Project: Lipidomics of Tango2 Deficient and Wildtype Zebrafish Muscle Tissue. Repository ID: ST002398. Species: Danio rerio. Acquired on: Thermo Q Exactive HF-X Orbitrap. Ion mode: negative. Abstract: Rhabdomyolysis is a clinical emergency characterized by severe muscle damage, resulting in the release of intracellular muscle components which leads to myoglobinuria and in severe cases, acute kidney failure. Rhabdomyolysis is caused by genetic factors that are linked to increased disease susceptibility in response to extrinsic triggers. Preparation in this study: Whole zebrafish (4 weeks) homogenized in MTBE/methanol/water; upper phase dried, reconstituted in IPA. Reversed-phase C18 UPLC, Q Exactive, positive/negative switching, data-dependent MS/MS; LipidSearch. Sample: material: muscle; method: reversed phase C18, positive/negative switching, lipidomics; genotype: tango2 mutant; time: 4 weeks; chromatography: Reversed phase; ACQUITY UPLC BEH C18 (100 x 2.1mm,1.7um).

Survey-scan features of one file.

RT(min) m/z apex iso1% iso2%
9.87 1009.9085 5.8e5 - -
9.90 1479.1140 1.0e6 - -
9.90 1500.1504 9.3e5 81 -
9.90 737.5409 9.2e5 - -
9.90 892.6096 6.0e5 - -
9.90 628.0432 3.7e5 - -
9.90 736.5878 3.1e5 - -
9.92 1526.1708 7.9e5 118 -
9.92 764.5597 7.7e5 - -
9.92 981.8644 4.0e5 - -
9.94 799.6316 1.2e6 - -
9.94 850.6293 9.5e5 - -
9.94 1142.8514 8.1e5 - -
9.94 786.5696 7.4e5 - -
9.94 898.5608 5.3e5 - -
9.94 678.6137 4.1e5 - -
9.96 774.5458 1.2e6 61 -
9.96 997.8718 1.1e6 84 -
9.98 683.0481 4.7e5 - -
10.01 989.4969 1.0e6 - -
10.01 570.5115 7.7e5 - -
10.01 916.5409 7.1e5 - -
10.01 255.2332 7.0e5 - -
10.01 848.5842 4.4e5 - -
10.03 1628.1170 9.7e5 - -
10.03 1648.1549 8.8e5 99 -
10.03 1576.1152 7.7e5 154 99
10.03 1604.1307 7.3e5 - -
10.03 480.3108 6.4e5 - -
10.05 896.5670 8.0e5 - -
10.07 782.5375 1.2e6 - -
10.07 756.5217 1.1e6 - -
10.07 1525.1019 5.8e5 - -
10.07 697.4826 4.9e5 - -
10.07 705.6416 4.3e5 - -
10.09 1594.1457 9.9e5 - -
10.09 460.1557 5.4e5 - -
10.11 887.6034 1.1e6 - -
10.14 1573.1148 1.3e6 - -
10.14 750.5311 1.0e6 - -
